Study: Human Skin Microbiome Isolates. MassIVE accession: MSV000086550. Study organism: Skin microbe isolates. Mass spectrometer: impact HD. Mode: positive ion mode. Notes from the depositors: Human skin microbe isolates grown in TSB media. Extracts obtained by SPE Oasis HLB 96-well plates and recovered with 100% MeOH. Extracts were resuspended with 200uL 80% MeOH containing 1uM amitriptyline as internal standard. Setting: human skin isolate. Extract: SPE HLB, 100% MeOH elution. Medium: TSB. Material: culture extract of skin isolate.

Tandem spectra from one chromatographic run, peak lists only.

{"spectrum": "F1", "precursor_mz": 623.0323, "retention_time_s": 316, "peaks": [[289.931, 5], [290.919, 4], [291.927, 4], [331.944, 12], [333.938, 5], [351.952, 9], [353.947, 5], [393.965, 22], [413.971, 14], [415.966, 14], [455.983, 20], [457.978, 6], [475.990, 21], [477.985, 38], [478.985, 4], [540.004, 100], [541.006, 10], [558.015, 30], [623.031, 98]]}

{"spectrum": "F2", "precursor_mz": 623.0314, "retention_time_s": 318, "peaks": [[125.966, 4], [269.923, 5], [287.935, 4], [289.932, 7], [290.915, 4], [291.928, 4], [331.945, 12], [351.952, 8], [353.947, 4], [373.958, 4], [393.964, 25], [395.959, 4], [413.970, 16], [415.967, 15], [455.983, 20], [457.980, 7], [475.989, 23], [477.986, 37], [540.004, 100], [541.008, 9], [558.015, 32], [623.031, 90]]}

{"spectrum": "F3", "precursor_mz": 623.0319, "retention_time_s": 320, "peaks": [[269.925, 4], [287.935, 4], [289.931, 7], [290.918, 4], [291.929, 4], [329.948, 4], [331.945, 12], [351.952, 9], [353.946, 4], [373.957, 5], [393.965, 22], [395.959, 4], [413.972, 13], [415.965, 13], [455.983, 21], [457.979, 7], [475.990, 19], [477.986, 35], [540.004, 100], [541.007, 11], [558.015, 33], [623.032, 93]]}

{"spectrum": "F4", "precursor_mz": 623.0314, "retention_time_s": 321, "peaks": [[269.924, 4], [287.936, 4], [289.931, 8], [290.915, 5], [311.937, 4], [329.948, 4], [331.944, 11], [333.939, 4], [351.953, 8], [353.947, 5], [373.956, 5], [393.963, 25], [413.971, 15], [415.966, 13], [455.983, 19], [457.977, 7], [475.990, 21], [477.985, 41], [540.004, 100], [541.006, 9], [558.015, 33], [623.032, 89]]}

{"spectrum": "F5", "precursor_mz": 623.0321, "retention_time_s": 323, "peaks": [[125.966, 5], [269.923, 4], [289.931, 8], [290.917, 4], [291.927, 5], [331.944, 13], [351.952, 9], [352.937, 4], [353.946, 5], [373.956, 4], [393.964, 22], [395.959, 4], [413.970, 15], [415.967, 14], [455.983, 19], [457.978, 7], [475.990, 25], [477.985, 43], [540.004, 100], [541.006, 10], [558.015, 34], [623.032, 91]]}

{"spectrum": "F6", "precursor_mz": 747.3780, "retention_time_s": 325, "peaks": [[195.065, 2], [211.061, 3], [212.066, 1], [315.093, 1], [353.151, 1], [372.163, 1], [489.285, 1], [517.277, 1], [518.282, 1], [534.278, 1], [535.284, 1], [537.300, 3], [538.295, 1], [568.283, 3], [569.282, 1], [583.255, 1], [584.267, 1], [691.308, 2], [692.319, 1], [730.372, 2], [731.382, 2], [747.377, 100]]}

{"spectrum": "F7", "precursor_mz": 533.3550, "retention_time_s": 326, "peaks": [[194.987, 2], [404.197, 9], [411.168, 7], [411.669, 6], [412.171, 3], [421.224, 17], [423.232, 2], [531.353, 3], [533.354, 100]]}

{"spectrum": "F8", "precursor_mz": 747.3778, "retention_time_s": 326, "peaks": [[195.065, 2], [211.062, 3], [285.136, 1], [353.145, 1], [371.161, 1], [489.282, 1], [517.272, 1], [518.282, 2], [519.282, 1], [534.277, 2], [536.293, 1], [537.299, 2], [538.303, 1], [567.259, 1], [568.282, 3], [569.285, 1], [584.255, 1], [691.314, 2], [692.312, 1], [730.377, 2], [731.379, 1], [747.377, 100]]}

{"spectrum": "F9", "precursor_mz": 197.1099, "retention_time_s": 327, "peaks": [[70.031, 22], [72.048, 13], [98.030, 45], [100.049, 9], [124.087, 31], [126.053, 5], [135.066, 6], [141.115, 11], [153.043, 13], [154.051, 100], [165.059, 6], [169.112, 22], [180.079, 8], [195.093, 6], [197.110, 50]]}

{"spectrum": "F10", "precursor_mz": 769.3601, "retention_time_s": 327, "peaks": [[217.029, 2], [281.086, 3], [303.071, 6], [367.134, 2], [389.112, 6], [453.169, 2], [475.155, 3], [543.255, 5], [556.260, 7], [557.264, 4], [558.274, 11], [559.282, 3], [561.186, 3], [574.277, 5], [575.270, 2], [590.260, 3], [751.345, 13], [752.355, 27], [753.358, 12], [754.357, 7], [755.361, 2], [769.360, 100]]}

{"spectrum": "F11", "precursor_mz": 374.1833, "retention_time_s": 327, "peaks": [[149.074, 23], [211.064, 5], [330.137, 8], [335.654, 4], [338.151, 6], [342.154, 8], [344.159, 13], [344.654, 10], [346.151, 5], [346.653, 7], [349.667, 24], [350.173, 8], [350.668, 5], [357.179, 9], [358.169, 100], [358.671, 51], [359.171, 16], [359.669, 5], [365.682, 39], [366.182, 27], [366.686, 13], [374.183, 73]]}

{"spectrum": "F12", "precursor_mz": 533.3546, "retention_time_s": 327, "peaks": [[176.971, 3], [194.984, 3], [195.090, 2], [309.095, 2], [341.297, 2], [404.204, 3], [411.167, 8], [411.669, 4], [421.225, 12], [422.229, 2], [531.369, 3], [533.354, 100]]}

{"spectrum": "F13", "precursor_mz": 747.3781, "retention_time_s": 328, "peaks": [[195.063, 3], [211.061, 3], [315.095, 1], [353.146, 2], [371.158, 1], [489.280, 2], [517.275, 2], [518.280, 2], [520.291, 1], [534.277, 2], [535.286, 1], [537.300, 3], [538.303, 1], [568.284, 3], [569.285, 1], [583.257, 1], [584.252, 1], [691.313, 2], [692.315, 1], [730.378, 2], [731.373, 1], [747.377, 100]]}

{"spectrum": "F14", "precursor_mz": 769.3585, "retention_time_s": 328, "peaks": [[194.985, 3], [195.043, 4], [217.029, 4], [281.088, 3], [303.071, 8], [367.125, 5], [385.136, 3], [389.111, 7], [475.146, 3], [539.211, 4], [540.267, 3], [556.253, 4], [558.273, 9], [559.286, 3], [561.190, 3], [574.274, 5], [625.240, 3], [751.346, 10], [752.356, 19], [753.352, 12], [754.357, 3], [769.360, 100]]}

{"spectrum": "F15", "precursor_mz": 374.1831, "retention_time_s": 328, "peaks": [[130.976, 19], [149.073, 36], [150.077, 9], [167.001, 14], [195.065, 11], [211.060, 14], [212.073, 9], [223.031, 10], [330.134, 10], [342.150, 10], [344.155, 12], [349.670, 23], [350.169, 22], [350.671, 17], [357.179, 12], [358.170, 100], [358.670, 56], [359.168, 25], [365.681, 33], [366.182, 25], [366.681, 10], [374.182, 68]]}

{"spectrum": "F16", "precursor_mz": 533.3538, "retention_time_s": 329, "peaks": [[70.032, 2], [176.970, 4], [194.984, 10], [309.092, 3], [311.284, 7], [312.290, 3], [341.296, 3], [404.194, 3], [408.342, 2], [411.166, 2], [411.674, 2], [421.223, 13], [422.223, 5], [530.350, 2], [531.359, 3], [533.353, 100]]}

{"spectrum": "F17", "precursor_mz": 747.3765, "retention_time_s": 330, "peaks": [[121.075, 2], [195.066, 3], [211.062, 2], [229.139, 1], [323.189, 2], [353.145, 1], [372.159, 2], [489.287, 2], [510.351, 2], [518.290, 4], [537.302, 4], [568.283, 3], [569.296, 2], [575.501, 5], [576.501, 2], [583.255, 2], [603.536, 5], [604.538, 2], [691.318, 3], [692.327, 2], [730.371, 2], [747.375, 100]]}

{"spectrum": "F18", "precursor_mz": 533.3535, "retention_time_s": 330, "peaks": [[129.079, 2], [176.973, 2], [311.285, 17], [312.288, 5], [341.298, 3], [404.189, 3], [421.223, 12], [422.224, 4], [531.383, 5], [533.353, 100]]}

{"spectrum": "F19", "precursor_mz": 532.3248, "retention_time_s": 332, "peaks": [[102.064, 6], [130.975, 4], [171.041, 7], [311.284, 100], [312.288, 25], [341.292, 7], [404.198, 6], [408.341, 7], [421.222, 20], [422.224, 4], [529.298, 5], [532.329, 20]]}

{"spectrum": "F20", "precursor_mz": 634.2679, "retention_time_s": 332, "peaks": [[142.918, 6], [204.012, 17], [228.950, 3], [246.969, 4], [311.284, 100], [312.286, 20], [313.293, 4], [331.205, 5], [368.349, 18], [369.350, 9], [387.247, 3], [449.179, 10], [467.194, 16], [510.281, 37], [511.284, 11], [512.275, 4], [541.239, 12], [634.264, 22]]}

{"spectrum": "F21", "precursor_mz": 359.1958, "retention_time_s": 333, "peaks": [[105.042, 10], [111.000, 10], [133.076, 18], [138.997, 74], [140.002, 13], [146.050, 7], [147.059, 6], [148.993, 7], [153.014, 31], [153.050, 5], [154.019, 5], [161.074, 13], [162.081, 36], [167.032, 7], [167.066, 9], [169.057, 5], [180.039, 5], [193.051, 8], [195.065, 100], [196.067, 15], [197.065, 6], [343.163, 25]]}

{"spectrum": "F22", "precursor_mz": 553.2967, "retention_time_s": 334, "peaks": [[211.063, 6], [211.129, 2], [229.137, 4], [244.118, 2], [271.121, 2], [287.123, 2], [327.189, 3], [343.164, 2], [358.188, 4], [389.170, 3], [396.206, 2], [397.211, 2], [465.211, 2], [497.230, 5], [498.230, 3], [534.283, 2], [535.282, 2], [536.291, 27], [537.296, 16], [538.286, 5], [551.280, 17], [553.297, 100]]}

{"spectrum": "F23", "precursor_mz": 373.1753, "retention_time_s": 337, "peaks": [[119.059, 5], [133.076, 16], [138.997, 38], [149.074, 14], [150.080, 7], [153.015, 36], [161.074, 19], [162.082, 23], [167.067, 8], [177.071, 13], [178.078, 16], [179.085, 12], [180.040, 6], [181.049, 11], [191.033, 7], [191.087, 8], [193.048, 11], [195.065, 100], [196.068, 15], [209.045, 10], [259.064, 6], [373.175, 34]]}

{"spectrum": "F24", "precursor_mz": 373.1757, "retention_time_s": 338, "peaks": [[133.077, 12], [135.055, 5], [138.997, 44], [140.001, 6], [147.057, 5], [149.073, 14], [150.080, 8], [153.014, 35], [161.075, 22], [162.082, 28], [167.031, 5], [177.071, 14], [178.078, 15], [179.085, 14], [181.048, 10], [191.033, 6], [191.087, 6], [193.049, 11], [195.065, 100], [196.069, 14], [209.045, 7], [373.175, 39]]}

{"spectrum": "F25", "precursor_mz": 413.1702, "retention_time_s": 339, "peaks": [[71.053, 7], [84.050, 12], [85.074, 5], [88.043, 9], [109.071, 5], [114.063, 11], [115.011, 8], [132.077, 63], [133.081, 6], [203.117, 5], [299.247, 5], [311.286, 100], [312.289, 8], [395.159, 5]]}

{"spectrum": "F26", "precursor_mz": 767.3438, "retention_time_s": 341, "peaks": [[194.985, 6], [395.159, 100], [396.163, 24], [397.161, 8], [398.239, 45], [399.241, 8], [413.169, 7], [509.459, 2], [575.501, 3]]}

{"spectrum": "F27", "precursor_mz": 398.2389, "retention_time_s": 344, "peaks": [[171.043, 4], [340.344, 4], [396.167, 4], [398.239, 100]]}

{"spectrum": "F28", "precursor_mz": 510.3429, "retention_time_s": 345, "peaks": [[211.129, 4], [217.120, 4], [234.054, 34], [235.056, 7], [244.067, 9], [252.064, 13], [283.251, 10], [300.194, 4], [311.283, 100], [312.290, 46], [313.285, 5], [327.129, 10], [510.342, 5]]}

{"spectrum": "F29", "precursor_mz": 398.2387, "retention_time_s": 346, "peaks": [[174.993, 10], [396.165, 14], [398.238, 100]]}

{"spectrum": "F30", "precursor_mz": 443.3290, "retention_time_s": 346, "peaks": [[95.021, 2], [123.018, 6], [136.052, 18], [137.059, 2], [147.021, 5], [165.033, 16], [166.041, 2], [182.061, 8], [359.025, 2], [443.329, 100]]}

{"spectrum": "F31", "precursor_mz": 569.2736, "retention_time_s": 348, "peaks": [[193.048, 5], [195.064, 7], [204.135, 3], [211.063, 15], [303.078, 11], [332.083, 8], [349.090, 3], [358.186, 5], [360.150, 7], [361.153, 4], [362.146, 3], [373.115, 5], [389.152, 6], [405.153, 4], [406.156, 4], [513.208, 5], [514.211, 3], [552.275, 4], [567.211, 4], [567.312, 5], [569.275, 100]]}

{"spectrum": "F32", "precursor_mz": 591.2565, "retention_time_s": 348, "peaks": [[311.278, 4], [501.210, 6], [589.427, 3], [591.257, 100]]}

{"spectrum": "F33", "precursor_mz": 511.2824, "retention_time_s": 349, "peaks": [[95.057, 2], [207.119, 13], [233.117, 3], [234.053, 100], [235.058, 18], [236.049, 6], [252.065, 31], [253.069, 7], [256.250, 6], [283.251, 5], [300.193, 7], [327.128, 26], [328.140, 6], [332.185, 4], [509.445, 2], [511.282, 7]]}

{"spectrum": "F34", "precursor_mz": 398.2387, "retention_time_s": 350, "peaks": [[175.128, 15], [311.282, 45], [398.237, 100]]}

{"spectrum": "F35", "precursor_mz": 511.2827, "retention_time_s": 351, "peaks": [[171.044, 4], [207.079, 3], [207.117, 16], [234.052, 100], [235.059, 19], [236.053, 5], [252.065, 34], [253.071, 5], [256.248, 12], [283.250, 15], [284.253, 4], [299.186, 3], [300.191, 9], [311.282, 7], [312.290, 3], [327.130, 25], [328.133, 6], [337.220, 3], [511.283, 17]]}

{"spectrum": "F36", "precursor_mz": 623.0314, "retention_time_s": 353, "peaks": [[269.923, 4], [289.932, 7], [331.944, 11], [351.951, 6], [353.949, 5], [393.965, 22], [413.970, 13], [415.966, 13], [455.983, 17], [457.979, 6], [475.990, 20], [477.986, 38], [540.004, 100], [541.009, 8], [558.015, 28], [623.032, 97]]}

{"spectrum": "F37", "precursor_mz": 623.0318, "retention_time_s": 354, "peaks": [[289.932, 6], [329.949, 4], [331.944, 11], [351.952, 9], [353.949, 6], [393.964, 24], [413.971, 14], [415.967, 15], [455.983, 20], [457.979, 6], [475.991, 21], [477.986, 35], [478.984, 4], [540.004, 100], [541.006, 9], [558.015, 31], [623.032, 97]]}

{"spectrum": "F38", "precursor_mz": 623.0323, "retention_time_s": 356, "peaks": [[115.060, 8], [125.966, 4], [269.924, 4], [289.932, 6], [290.915, 4], [291.929, 5], [329.949, 4], [331.945, 12], [351.953, 11], [353.947, 5], [373.957, 4], [393.965, 22], [413.970, 13], [415.967, 14], [455.983, 18], [457.979, 7], [475.991, 22], [477.986, 37], [540.005, 100], [541.007, 8], [558.015, 32], [623.032, 96]]}

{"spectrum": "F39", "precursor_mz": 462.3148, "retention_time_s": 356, "peaks": [[163.052, 1], [238.058, 1], [333.160, 1], [350.185, 15], [351.187, 3], [352.193, 1], [353.202, 1], [460.288, 1], [462.315, 100]]}

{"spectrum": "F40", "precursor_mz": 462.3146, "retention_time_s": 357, "peaks": [[350.185, 12], [351.190, 2], [352.200, 2], [462.314, 100]]}

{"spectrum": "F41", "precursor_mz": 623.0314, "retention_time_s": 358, "peaks": [[115.060, 7], [287.936, 5], [289.932, 5], [331.945, 9], [351.953, 8], [393.964, 20], [413.971, 13], [415.966, 14], [455.983, 19], [457.976, 5], [475.989, 19], [477.986, 37], [540.003, 94], [541.008, 9], [558.015, 30], [623.031, 100]]}

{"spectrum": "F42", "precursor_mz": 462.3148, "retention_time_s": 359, "peaks": [[220.038, 1], [238.051, 1], [333.161, 1], [350.184, 11], [351.190, 4], [352.201, 1], [459.349, 1], [462.315, 100]]}

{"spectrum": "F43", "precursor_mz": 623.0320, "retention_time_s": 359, "peaks": [[115.060, 4], [289.931, 6], [290.915, 4], [331.944, 10], [351.952, 9], [353.946, 5], [393.964, 19], [413.970, 12], [415.967, 13], [455.981, 16], [457.977, 6], [475.990, 21], [477.986, 35], [540.004, 93], [541.005, 9], [558.015, 30], [623.032, 100]]}

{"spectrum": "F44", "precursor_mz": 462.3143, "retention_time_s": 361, "peaks": [[238.054, 1], [333.160, 1], [350.185, 10], [351.188, 2], [352.191, 1], [459.305, 1], [459.346, 1], [462.315, 100]]}

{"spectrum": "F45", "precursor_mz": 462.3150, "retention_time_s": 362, "peaks": [[171.120, 1], [220.042, 1], [299.050, 1], [333.157, 1], [341.295, 1], [350.185, 10], [351.187, 3], [459.302, 1], [459.350, 1], [460.353, 1], [462.315, 100]]}

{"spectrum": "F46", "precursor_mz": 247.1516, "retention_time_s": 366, "peaks": [[98.031, 4], [107.031, 6], [120.056, 23], [124.060, 100], [148.063, 32], [154.052, 9], [245.108, 5]]}

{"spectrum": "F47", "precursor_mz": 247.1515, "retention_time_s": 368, "peaks": [[70.029, 6], [83.029, 6], [98.031, 5], [107.030, 7], [120.054, 20], [124.061, 100], [125.066, 8], [148.064, 26], [153.042, 6], [154.051, 16], [170.075, 5], [217.116, 5]]}

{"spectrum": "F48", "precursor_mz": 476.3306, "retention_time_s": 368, "peaks": [[120.052, 2], [163.052, 2], [165.033, 2], [238.060, 2], [251.032, 5], [307.099, 3], [350.180, 4], [358.185, 2], [364.202, 6], [474.349, 3], [476.331, 100]]}

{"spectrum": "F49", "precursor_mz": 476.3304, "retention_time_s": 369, "peaks": [[251.032, 5], [350.185, 8], [364.194, 3], [473.353, 3], [476.331, 100]]}

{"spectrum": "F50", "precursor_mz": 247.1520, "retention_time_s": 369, "peaks": [[70.031, 8], [98.032, 10], [108.041, 5], [120.054, 11], [124.061, 100], [125.064, 9], [148.063, 33], [149.062, 6], [154.052, 19], [165.092, 11], [189.096, 5]]}

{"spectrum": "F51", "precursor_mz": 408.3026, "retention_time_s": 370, "peaks": [[80.987, 12], [93.997, 23], [108.014, 11], [122.032, 4], [136.048, 9], [137.055, 4], [150.064, 9], [152.045, 3], [164.083, 15], [178.101, 34], [179.106, 8], [192.117, 12], [206.133, 14], [207.137, 3], [221.156, 6], [236.145, 3], [248.147, 9], [250.164, 100], [251.168, 15], [266.159, 30], [267.161, 4], [297.154, 3]]}

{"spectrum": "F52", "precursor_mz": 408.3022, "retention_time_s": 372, "peaks": [[80.987, 16], [93.996, 38], [95.003, 6], [98.956, 4], [108.015, 12], [122.029, 4], [136.048, 17], [137.056, 8], [150.065, 22], [164.083, 17], [178.100, 46], [179.104, 9], [192.117, 8], [206.133, 23], [220.149, 6], [221.160, 11], [248.151, 5], [249.156, 5], [250.164, 100], [251.165, 18], [266.159, 33], [267.165, 10]]}

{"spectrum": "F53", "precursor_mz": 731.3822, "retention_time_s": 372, "peaks": [[184.054, 2], [194.986, 2], [195.065, 1], [211.062, 1], [464.232, 1], [520.299, 5], [521.300, 2], [537.491, 1], [563.498, 1], [589.514, 1], [644.011, 1], [658.309, 1], [675.317, 3], [676.325, 2], [714.377, 5], [715.380, 3], [716.379, 1], [731.382, 100]]}

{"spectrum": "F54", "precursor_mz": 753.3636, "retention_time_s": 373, "peaks": [[194.984, 1], [558.278, 2], [559.276, 1], [753.364, 100]]}

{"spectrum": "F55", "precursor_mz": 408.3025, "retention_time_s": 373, "peaks": [[80.987, 21], [93.996, 21], [108.014, 8], [112.981, 3], [122.031, 6], [136.049, 9], [137.056, 4], [150.065, 22], [164.082, 18], [165.087, 5], [178.100, 34], [179.104, 6], [192.117, 12], [206.133, 11], [207.137, 3], [220.151, 3], [221.158, 9], [236.146, 3], [248.145, 11], [250.163, 100], [251.166, 14], [266.158, 22]]}

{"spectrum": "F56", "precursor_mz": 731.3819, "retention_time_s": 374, "peaks": [[184.054, 2], [194.985, 2], [195.065, 2], [211.062, 2], [464.228, 1], [504.263, 1], [511.198, 1], [518.281, 1], [520.298, 5], [521.301, 3], [522.300, 1], [563.501, 1], [564.516, 1], [589.516, 1], [644.006, 1], [658.314, 1], [675.317, 4], [676.323, 2], [714.380, 5], [715.380, 3], [716.382, 1], [731.382, 100]]}

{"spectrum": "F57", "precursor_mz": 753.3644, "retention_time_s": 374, "peaks": [[184.056, 1], [194.984, 2], [558.273, 1], [753.364, 100]]}

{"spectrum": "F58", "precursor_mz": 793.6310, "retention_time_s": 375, "peaks": [[80.987, 9], [93.997, 6], [136.049, 6], [150.067, 9], [164.083, 9], [171.042, 6], [178.099, 13], [192.117, 8], [206.134, 11], [220.151, 11], [221.158, 54], [222.164, 9], [236.146, 23], [248.149, 5], [250.163, 100], [251.166, 14], [266.160, 27], [267.163, 5], [362.294, 10], [408.304, 6], [409.288, 12], [753.367, 9]]}

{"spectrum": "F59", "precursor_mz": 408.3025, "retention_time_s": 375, "peaks": [[80.987, 32], [93.997, 32], [95.002, 6], [108.015, 18], [122.032, 9], [136.049, 13], [137.057, 5], [150.066, 25], [164.084, 19], [165.089, 6], [178.100, 33], [179.104, 9], [192.117, 12], [206.133, 17], [207.139, 4], [220.146, 4], [221.158, 14], [236.149, 6], [248.146, 5], [250.163, 100], [251.166, 12], [266.160, 11]]}

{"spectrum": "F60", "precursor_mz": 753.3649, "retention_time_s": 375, "peaks": [[184.055, 1], [194.984, 4], [195.991, 1], [558.276, 2], [559.275, 1], [563.507, 1], [736.360, 1], [753.364, 100]]}

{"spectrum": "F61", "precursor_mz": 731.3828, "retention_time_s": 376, "peaks": [[184.054, 8], [194.985, 6], [195.065, 2], [211.062, 3], [317.107, 1], [511.187, 1], [520.296, 5], [521.300, 3], [537.476, 1], [538.488, 1], [563.497, 4], [564.509, 1], [589.513, 4], [590.522, 1], [644.006, 1], [675.318, 3], [676.317, 2], [714.379, 6], [715.386, 6], [717.382, 1], [729.460, 1], [731.381, 100]]}

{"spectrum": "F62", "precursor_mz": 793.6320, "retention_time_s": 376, "peaks": [[80.987, 14], [93.996, 5], [136.050, 6], [150.066, 7], [164.083, 7], [178.100, 9], [192.117, 6], [206.135, 14], [220.150, 15], [221.158, 55], [222.163, 11], [236.146, 26], [248.146, 9], [250.163, 100], [251.166, 16], [266.159, 26], [267.162, 6], [360.314, 5], [362.293, 11], [406.322, 15], [408.301, 5], [409.287, 6]]}

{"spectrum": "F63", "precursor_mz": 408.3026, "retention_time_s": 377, "peaks": [[80.987, 27], [93.997, 31], [108.013, 6], [122.031, 5], [136.049, 13], [150.066, 21], [151.072, 5], [164.083, 29], [178.100, 31], [179.102, 5], [192.119, 12], [206.094, 3], [206.134, 19], [207.135, 4], [221.160, 9], [248.149, 10], [250.163, 100], [251.167, 21], [266.157, 8], [267.162, 3], [360.319, 15], [361.322, 4]]}
